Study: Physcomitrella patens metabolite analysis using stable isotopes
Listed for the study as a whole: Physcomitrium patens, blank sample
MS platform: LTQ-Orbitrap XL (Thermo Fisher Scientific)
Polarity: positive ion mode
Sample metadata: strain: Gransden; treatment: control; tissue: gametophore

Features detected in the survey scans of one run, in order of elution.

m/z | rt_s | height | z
881.357 | 1465 | 2.7e5 | 1
309.108 | 1465 | 2.5e5 | 1
916.394 | 1465 | 2.3e5 | -
858.387 | 1465 | 1.7e5 | 1
782.340 | 1467 | 2.2e5 | 1
674.319 | 1467 | 1.8e5 | 1
408.673 | 1467 | 1.4e5 | 2
553.286 | 1468 | 5.7e5 | 1
611.271 | 1468 | 5.2e5 | 1
748.319 | 1472 | 3.0e5 | 1
429.212 | 1474 | 2.9e5 | 1
267.159 | 1474 | 2.8e5 | 1
478.265 | 1474 | 2.7e5 | 1
498.218 | 1474 | 2.2e5 | -
447.223 | 1474 | 1.4e5 | -
463.181 | 1474 | 1.3e5 | -
1095.503 | 1475 | 1.6e5 | 1
677.282 | 1475 | 1.4e5 | 1
400.150 | 1477 | 1.4e5 | 1
443.191 | 1480 | 6.2e5 | 1
207.102 | 1480 | 4.9e5 | 1
189.091 | 1480 | 4.0e5 | -
461.202 | 1480 | 1.7e5 | -
161.096 | 1480 | 1.6e5 | -
490.229 | 1480 | 1.3e5 | -
432.223 | 1480 | 1.3e5 | -
404.192 | 1482 | 9.0e5 | 1
635.293 | 1482 | 7.1e5 | 1
225.112 | 1482 | 4.4e5 | -
1021.430 | 1482 | 3.0e5 | 1
635.228 | 1482 | 2.3e5 | 1
635.338 | 1482 | 1.6e5 | -
637.251 | 1484 | 4.5e5 | 1
571.087 | 1484 | 3.9e5 | 1
662.231 | 1484 | 3.5e5 | 2
636.250 | 1484 | 3.1e5 | -
635.309 | 1484 | 3.0e5 | -
635.237 | 1484 | 2.9e5 | 1
591.245 | 1484 | 2.6e5 | 1
483.223 | 1486 | 3.9e5 | 1
429.176 | 1486 | 2.4e5 | 1
1081.451 | 1486 | 1.9e5 | 1
521.202 | 1486 | 1.4e5 | -
181.122 | 1486 | 1.3e5 | -
365.612 | 1488 | 3.5e5 | 2
464.213 | 1488 | 3.1e5 | 1
607.240 | 1488 | 2.5e5 | 1
515.249 | 1488 | 2.1e5 | 1
1062.492 | 1488 | 2.1e5 | 1
617.261 | 1490 | 5.8e5 | -
635.299 | 1490 | 4.1e5 | -
366.191 | 1490 | 3.0e5 | -
844.334 | 1490 | 2.7e5 | -
422.670 | 1490 | 2.7e5 | -
635.319 | 1490 | 2.4e5 | 1
197.117 | 1490 | 2.1e5 | -
130.050 | 1490 | 1.5e5 | -
657.253 | 1490 | 1.3e5 | -
235.180 | 1491 | 3.8e5 | -
312.144 | 1493 | 5.6e5 | 1
269.226 | 1493 | 3.8e5 | 1
158.818 | 1493 | 2.8e5 | -
141.060 | 1493 | 2.2e5 | -
141.171 | 1493 | 1.5e5 | -
946.409 | 1493 | 1.4e5 | 1
635.245 | 1495 | 5.0e5 | 1
689.191 | 1495 | 3.2e5 | 1
345.099 | 1495 | 3.1e5 | -
635.218 | 1495 | 2.6e5 | 1
635.369 | 1495 | 1.6e5 | -
979.363 | 1495 | 1.5e5 | 2
680.329 | 1497 | 7.5e5 | 1
748.319 | 1497 | 4.0e5 | 1
710.302 | 1497 | 3.6e5 | 1
489.197 | 1497 | 2.6e5 | 1
506.223 | 1497 | 2.3e5 | -
223.133 | 1497 | 2.0e5 | 1
636.300 | 1497 | 2.0e5 | -
653.282 | 1497 | 1.8e5 | 1
1123.461 | 1497 | 1.7e5 | 1
340.139 | 1497 | 1.4e5 | -
619.240 | 1497 | 1.3e5 | 1
650.375 | 1497 | 1.3e5 | -
367.139 | 1501 | 6.0e5 | 1
422.670 | 1503 | 8.7e5 | 2
419.191 | 1503 | 3.6e5 | 1
844.334 | 1503 | 3.4e5 | 1
821.351 | 1503 | 2.8e5 | 1
341.243 | 1503 | 2.3e5 | 1
1100.857 | 1503 | 1.4e5 | -
417.176 | 1503 | 1.4e5 | 1
603.245 | 1505 | 1.4e5 | 1
454.228 | 1507 | 3.3e5 | 1
439.066 | 1507 | 1.3e5 | 1
438.234 | 1509 | 2.7e5 | 1
315.134 | 1509 | 1.6e5 | -
403.196 | 1509 | 1.6e5 | 1
577.266 | 1511 | 1.7e5 | 1
409.207 | 1512 | 1.7e5 | 1
476.249 | 1512 | 1.6e5 | 1
